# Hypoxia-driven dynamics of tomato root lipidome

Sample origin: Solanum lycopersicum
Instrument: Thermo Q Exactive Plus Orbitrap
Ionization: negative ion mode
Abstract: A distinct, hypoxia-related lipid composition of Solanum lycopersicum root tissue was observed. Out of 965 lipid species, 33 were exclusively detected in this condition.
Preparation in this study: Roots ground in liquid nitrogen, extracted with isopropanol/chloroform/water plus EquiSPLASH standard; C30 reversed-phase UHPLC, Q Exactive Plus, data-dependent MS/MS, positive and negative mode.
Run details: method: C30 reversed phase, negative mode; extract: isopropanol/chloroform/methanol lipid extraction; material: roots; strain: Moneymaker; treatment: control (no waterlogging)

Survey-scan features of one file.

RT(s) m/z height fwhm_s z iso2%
1766 252.8771 8.8e4 49 - -
1766 193.8543 6.7e4 96 - -
1768 289.8665 2.5e5 162 - -
1769 261.1345 1.1e5 965 - -
1769 182.8561 9.2e4 118 - -
1772 214.8511 3.1e5 170 - -
1772 211.8503 2.8e5 144 - -
1772 112.9805 2.3e5 63 - -
1772 174.8602 1.5e5 180 - -
1772 195.0657 5.0e4 139 - -
1774 112.9897 9.0e4 26 - -
1776 158.8922 7.7e4 67 - -
1776 495.4788 6.4e4 76 - -
1779 176.8583 1.3e5 193 - -
1782 176.9125 6.7e4 34 - -
1784 180.8588 2.5e5 180 - -
1784 397.3690 5.4e4 84 - -
1785 112.9805 2.3e5 60 - -
1785 182.8607 1.1e5 159 - -
1785 212.8453 1.1e5 109 - -
1785 211.8458 7.9e4 99 - -
1785 459.2911 7.0e4 172 - -
1787 225.0612 1.4e5 846 - -
1787 233.1656 7.0e4 121 - -
1789 259.8159 6.2e4 114 - -
1790 208.8483 3.7e5 207 - -
1790 179.8595 1.0e5 143 - -
1792 177.8592 1.7e5 139 - -
1792 165.0184 1.1e5 191 - -
1794 425.4004 6.2e4 130 - -
1794 339.2541 5.5e4 8 - -
1795 187.1333 5.8e4 302 - -
1795 179.8561 5.5e4 84 - -
1797 112.9908 6.8e4 91 - -
1798 178.8583 1.8e5 135 - -
1798 213.8467 1.1e5 109 - -
1800 113.0229 3.2e5 28 - -
1800 467.4473 7.7e4 141 - -
1803 112.9977 8.6e4 31 - -
1803 439.4160 6.9e4 122 1 -
1803 208.0611 6.2e4 84 - -
1805 214.8460 2.4e5 173 - -
1805 271.2281 2.0e5 1089 - -
1805 119.9457 8.0e4 214 - -
1807 483.1958 8.2e4 284 - -
1807 372.2270 6.7e4 162 - -
1808 523.5099 5.5e4 92 - -
1810 369.2430 6.8e4 55 - -
1810 300.9197 6.6e4 164 - -
1811 222.0439 5.2e4 157 - -
1811 112.9721 5.0e4 62 - -
1813 453.4318 7.2e4 102 - -
1813 427.2854 6.3e4 89 - -
1813 417.2299 6.0e4 91 - -
1813 215.0094 5.7e4 83 - -
1813 227.0922 5.4e4 21 - -
1815 211.8459 8.6e4 16 - -
1816 193.0864 5.8e4 245 - -
1818 196.8540 8.1e4 206 - -
1818 369.1940 7.0e4 185 - -
1818 179.0553 6.5e4 112 - -
1819 203.7986 6.3e4 81 - -
1821 395.1663 1.5e5 147 - -
1821 139.0058 9.5e4 441 - -
1821 339.2000 5.4e4 193 - -
1823 124.9901 1.5e5 599 - -
1823 196.8108 1.1e5 89 - -
1823 481.4630 8.0e4 84 1 -
1823 509.4939 6.2e4 29 - -
1823 395.9980 5.7e4 55 - -
1824 397.1632 1.1e5 125 - -
1824 386.2086 8.7e4 266 - -
1824 164.8352 6.8e4 96 - -
1824 405.1951 5.3e4 79 - -
1826 359.1899 3.6e5 568 - -
1826 241.7578 6.3e4 100 - -
1826 165.0548 5.8e4 522 - -
1828 113.0241 1.4e5 31 - -
1828 422.1857 8.9e4 55 - -
1828 158.8919 5.5e4 6 - -
1831 577.4995 5.3e4 89 - -
1832 179.8396 4.6e5 133 - -
1832 181.8367 4.4e5 143 - -
1832 162.8381 2.1e5 110 - -
1832 112.9977 9.6e4 27 - -
1832 311.1690 7.8e4 237 - -
1832 158.8919 6.7e4 7 - -
1832 190.9998 5.4e4 47 - -
1834 193.8150 3.1e5 84 - -
1834 325.1846 6.4e4 144 - -
1836 371.2246 4.2e5 336 - -
1836 112.9804 2.5e5 66 - -
1836 361.1870 1.3e5 305 - -
1836 295.1818 9.7e4 199 - -
1836 265.1481 6.1e4 99 - -
1839 160.8410 2.3e5 113 - -
1841 200.8049 6.9e4 92 - -
1842 158.8920 6.9e4 8 - -
1842 153.0183 4.9e4 287 - -
1844 112.9975 1.0e5 19 - -
1844 360.1935 9.8e4 306 - -
1845 183.8338 1.5e5 139 - -
1845 271.8320 5.6e4 94 - -
1847 385.2660 5.9e4 198 - -
1849 313.2387 2.2e5 1184 - -
1849 159.0289 7.3e4 898 - -
1853 138.0185 4.5e5 165 1 -
1855 239.0672 1.1e5 612 - -
1855 222.8109 9.7e4 113 - -
1857 112.9449 2.6e5 31 - -
1858 112.9975 8.9e4 21 - -
1858 166.0501 7.6e4 259 - -
1858 327.2543 7.0e4 452 - -
1860 384.2629 3.1e5 349 - -
1860 367.9067 1.9e5 227 - -
1860 137.0345 8.0e4 196 - -
1860 321.8143 6.3e4 65 - -
1862 277.8213 2.4e5 117 - -
1862 299.8663 6.0e4 53 - -
1863 207.1385 3.2e5 668 - -
1863 220.8139 2.7e5 141 - -
1863 353.2124 2.7e5 633 - -
1863 369.2430 6.2e4 42 - -
1863 297.8693 5.2e4 186 - -
1863 190.8552 5.0e4 173 - -
1865 112.9804 2.6e5 66 - -
1865 163.1117 7.7e4 180 - -
1865 259.8538 5.1e4 92 - -
1866 176.9124 7.2e4 39 - -
1868 194.0816 3.9e5 790 - -
1868 113.0231 3.5e5 15 - -
1868 218.8168 2.8e5 133 - -
1868 354.2158 8.4e4 230 - -
1870 165.9781 1.2e5 662 - -
1870 158.8921 7.3e4 28 - -
1870 215.0921 6.3e4 849 - -
1870 311.2231 6.0e4 584 - -
1871 169.0497 8.7e4 595 - -
1871 242.0822 7.6e4 319 - -
1875 257.8568 7.6e4 151 - -
1875 112.9719 5.9e4 40 - -
1876 112.9810 2.4e5 42 - -
1876 339.2542 5.4e4 45 - -
1876 293.2126 4.9e4 49 - -
1878 138.0185 4.4e5 70 - -
1878 113.0239 2.1e5 18 - -
1878 173.0446 5.1e4 133 - -
1879 112.9972 8.9e4 18 - -
1879 283.1916 5.4e4 136 - -
1881 212.8452 6.8e4 152 - -
1884 158.8920 8.8e4 15 - -
1884 527.8737 5.3e4 73 - -
1884 527.4667 5.2e4 175 - -
1889 152.0343 1.7e5 753 - -
1891 112.9976 9.7e4 28 - -
1892 197.0813 8.5e4 208 - -
1892 158.8920 7.8e4 10 - -
1894 112.9800 2.8e5 16 - -
1896 112.9451 2.7e5 16 - -
1896 413.8965 9.3e4 99 1 -
1897 113.0240 2.0e5 10 - -
1897 267.1603 4.9e4 83 - -
1902 112.9725 6.0e4 41 - -
1904 158.8921 8.8e4 26 - -
1905 112.9802 2.7e5 29 - -
1909 113.0229 3.6e5 15 - -
1913 187.0605 7.1e4 691 - -
1922 180.0658 7.0e4 70 - -
1928 239.1287 9.5e4 524 - -
1931 158.8920 8.5e4 15 - -
1931 208.1419 5.4e4 93 - -
1933 112.9976 8.8e4 31 - -
1938 112.9807 3.2e5 62 - -
1939 158.8920 8.2e4 7 - -
1939 154.0135 7.1e4 29 - -
1939 168.0292 5.9e4 18 - -
1948 112.9802 3.2e5 60 - -
1948 112.9444 2.5e5 16 - -
1948 112.9976 1.1e5 24 - -
1948 408.1723 5.8e4 80 - -
1949 158.8920 9.0e4 10 - -
1954 138.0185 4.0e5 24 - -
1954 407.1689 2.2e5 508 - -
1956 158.8920 1.0e5 10 - -
1967 112.9804 2.7e5 32 - -
1969 113.0235 3.6e5 39 - -
1972 207.8362 2.0e5 449 - -
1973 211.8458 5.8e4 18 - -
1975 112.9455 2.9e5 45 - -
1980 215.8681 6.9e4 227 - -
1980 555.4982 5.1e4 250 - -
1980 140.0341 4.9e4 57 - -
1985 227.9815 1.7e5 610 - -
1995 656.3387 6.0e4 131 - -
1996 209.8333 8.8e4 266 - -
2008 112.9803 3.3e5 58 - -
2012 225.8970 6.2e4 402 - -
2022 112.9919 5.5e4 44 - -
2024 658.3359 7.1e4 200 - -
2025 113.0230 3.8e5 15 - -
2029 112.9807 2.9e5 54 - -
2029 193.0346 7.3e4 299 - -
2030 158.8921 1.0e5 71 - -
2030 112.9725 6.5e4 16 - -
2030 484.2148 5.0e4 446 - -
2032 309.2074 9.7e4 924 - -
2032 242.1760 5.2e4 83 - -
2034 212.8452 5.7e4 125 - -
2037 323.0475 6.4e4 62 - -
2037 125.0959 6.2e4 68 - -
2038 112.9458 3.0e5 29 - -
2038 205.8391 2.2e5 443 - -
2038 162.0187 1.5e5 880 - -
2043 112.9975 9.9e4 29 - -
2045 112.9809 3.1e5 13 - -
2045 158.8921 9.8e4 16 - -
2051 100.9322 3.9e5 94 - -
2066 113.0223 3.2e5 8 - -
2071 112.9802 3.2e5 29 - -
2077 132.9222 4.2e5 16 - -
2077 113.0231 4.1e5 13 - -
2077 112.9907 8.4e4 50 - -
2077 475.1794 6.6e4 255 - -
2084 112.9800 3.0e5 10 - -
2084 112.9444 2.7e5 28 - -
2087 158.8921 1.2e5 45 - -
2090 112.9804 3.2e5 26 - -
2092 132.9222 4.0e5 6 - -
2092 152.9948 7.7e4 504 - -
2094 112.9809 2.5e5 16 - -
2097 100.9447 6.6e4 206 - -
2100 112.9893 2.9e5 31 - -
2102 158.8920 1.1e5 15 - -
2103 103.0386 2.7e5 1143 - -
2107 438.2094 2.9e5 462 - -
2111 598.1913 1.0e5 380 1 -
2111 474.1858 5.5e4 36 - -
2113 113.0238 3.5e5 16 - -
2120 138.0185 4.3e5 211 - -
2120 132.9222 4.1e5 37 - -
2120 112.9804 3.5e5 31 - -
2120 147.0652 5.3e4 120 - -
2121 112.9448 2.9e5 23 - -
2124 112.9976 9.4e4 52 - -
2124 112.9721 6.9e4 24 - -
2133 113.0229 4.1e5 15 - -
2133 112.9883 3.4e5 490 - -
2133 112.9875 2.8e5 206 - -
2133 453.2261 7.1e4 271 - -
2136 112.9974 8.3e4 13 - -
2136 112.9918 5.6e4 16 - -
2139 112.9971 1.1e5 21 - -
2141 112.9457 2.9e5 16 - -
2142 112.9724 7.5e4 55 - -
2144 112.9803 3.2e5 54 - -
2149 113.0237 3.9e5 11 - -
2155 112.9971 9.1e4 41 - -
2163 112.9445 2.8e5 23 - -
2163 497.2522 7.3e4 284 - -
2165 113.0229 3.9e5 31 - -
2167 212.8453 5.5e4 141 - -
2168 100.9322 3.5e5 110 - -
2168 113.0241 2.3e5 11 - -
2168 483.2115 1.4e5 449 - -
2168 158.8921 1.2e5 15 - -
2180 113.0241 2.1e5 13 - -
2180 158.8920 1.1e5 10 - -
2181 112.9746 5.5e4 13 - -
2183 127.0388 1.5e5 673 - -
2184 112.9802 3.1e5 26 - -
2189 112.9443 2.4e5 21 - -
2191 473.1826 1.9e5 532 - -
2191 232.0435 6.3e4 96 - -
2193 112.9803 3.3e5 28 - -
2193 112.9976 9.4e4 29 - -
2197 118.0285 5.3e4 200 - -
2197 439.2124 5.0e4 42 - -
2201 113.0228 3.9e5 10 - -
2202 112.9464 1.8e5 5 - -
2207 113.0239 2.9e5 7 - -
2214 113.0228 4.0e5 13 - -
2215 158.8920 9.7e4 10 - -
2217 553.2051 1.2e5 346 - -
2222 113.0240 2.4e5 10 - -
2227 597.1889 2.5e5 411 - -
2228 112.9808 3.1e5 6 - -
2228 112.9462 2.8e5 42 - -
2232 158.8921 1.1e5 15 - -
2235 112.9809 2.9e5 6 - -
2238 158.8921 1.0e5 11 - -
2241 500.2016 1.1e5 433 - -
2244 113.0229 3.8e5 8 - -
2253 112.9974 8.3e4 37 - -
2254 113.0236 3.8e5 16 - -
2254 158.8921 1.2e5 19 - -
2259 112.9801 3.3e5 29 - -
2259 112.9449 3.0e5 32 - -
2259 112.9975 8.4e4 10 - -
2259 112.9716 6.8e4 23 - -
2266 113.0227 3.6e5 16 - -
2266 112.9805 3.6e5 36 - -
2266 672.1444 5.0e4 177 - -
2269 496.1890 8.6e4 269 - -
2270 158.8920 1.1e5 11 - -
2272 119.1065 1.4e5 691 - -
2272 215.1284 6.0e4 78 - -
2277 112.9921 5.1e4 34 - -
2280 113.0239 2.9e5 6 - -
2280 158.8920 1.0e5 6 - -
2283 102.9553 1.1e5 302 - -
2285 113.0228 3.7e5 19 - -
2285 158.8920 1.0e5 8 - -
2287 537.1623 5.5e4 94 - -
2292 231.0871 5.2e4 63 - -
2293 163.0027 7.0e4 515 - -
2293 115.0022 5.3e4 18 - -
2295 675.1440 5.3e4 18 - -
2298 112.9907 7.9e4 49 - -
2300 100.9322 4.1e5 57 - -
2300 112.9810 3.0e5 24 - -
2300 187.9411 1.4e5 11 - -
2300 112.9976 8.3e4 29 - -
2300 127.0024 7.6e4 135 - -
2300 229.9370 7.4e4 13 - -
2300 300.9198 5.0e4 15 - -
2301 249.9780 2.9e5 506 - -
2301 374.9067 5.1e4 16 - -
2303 204.9398 4.6e5 303 - -
2303 238.9320 4.4e5 180 - -
2303 235.9308 3.2e5 16 - -
2303 232.9297 3.2e5 201 - -
2303 201.9402 2.9e5 243 - -
2303 114.9885 2.7e5 485 - -
2303 202.9391 2.5e5 347 - -
2303 198.9411 2.3e5 370 - -
2303 203.9403 1.8e5 266 - -
2303 200.9395 1.8e5 196 - -
2303 206.9419 1.6e5 339 - -
2303 520.9105 1.5e5 6 - -
2303 306.9193 7.8e4 26 - -
2303 303.9136 7.2e4 10 - -
2303 583.1364 7.0e4 10 - -
2303 371.9012 6.4e4 10 - -
2305 264.9345 3.4e5 83 - -
2305 452.9231 2.6e5 6 - -
2305 112.9461 2.4e5 31 - -
2305 332.9221 2.2e5 5 - -
2305 127.0364 1.5e5 8 - -
2305 400.9094 1.3e5 6 - -
2305 196.9463 1.3e5 5 - -
2305 130.9565 9.7e4 8 - -
2306 195.9915 3.3e5 6 - -
2306 260.9163 2.7e5 11 - -
2306 157.9000 2.2e5 13 - -
2306 328.9039 1.3e5 6 - -
2306 329.9017 1.1e5 8 - -
2306 397.8888 8.5e4 5 - -
2306 142.9950 7.1e4 8 - -
2306 164.9465 5.9e4 6 - -
2308 144.0655 2.7e5 16 - -
2308 280.8984 1.5e5 6 - -
2308 125.9276 1.4e5 10 - -
2308 262.9118 1.1e5 13 - -
2308 144.8650 7.1e4 8 - -
2308 159.9819 6.7e4 11 - -
2308 226.9627 6.0e4 16 - -
2309 189.8882 4.2e5 13 - -
2309 228.9054 3.0e5 19 - -
2309 158.8920 2.9e5 11 - -
2309 161.8930 2.7e5 19 - -
2309 118.9351 2.5e5 24 - -
2309 164.8945 2.3e5 24 - -
2309 312.8364 1.9e5 6 - -
2309 176.9124 1.7e5 14 - -
2309 160.9901 1.4e5 21 - -
2309 161.9175 1.4e5 18 - -
2309 146.8974 1.4e5 11 - -
2309 116.9675 1.4e5 29 - -
2309 290.8658 1.3e5 8 - -
2309 294.1794 9.1e4 8 - -
2309 328.8104 8.5e4 6 - -
2309 178.8875 8.3e4 26 - -
2309 115.9404 8.1e4 8 - -
2309 143.8978 7.9e4 14 - -
2309 155.8859 7.1e4 19 - -
2309 119.0336 6.9e4 16 - -
2309 119.9327 5.8e4 18 - -
2309 142.8970 5.6e4 14 - -
2309 177.8881 5.2e4 18 - -
2309 284.8672 5.0e4 10 - -
2311 156.8938 4.4e5 16 - -
2311 160.8917 4.4e5 21 - -
2311 186.8873 4.0e5 11 - -
2311 192.8897 3.9e5 13 - -
2311 335.8561 3.8e5 14 - -
2311 261.9142 2.9e5 16 - -
2311 242.9056 2.8e5 46 - -
2311 235.0847 2.6e5 18 - -
2311 236.0826 2.6e5 27 1 -
2311 102.9305 2.4e5 10 - -
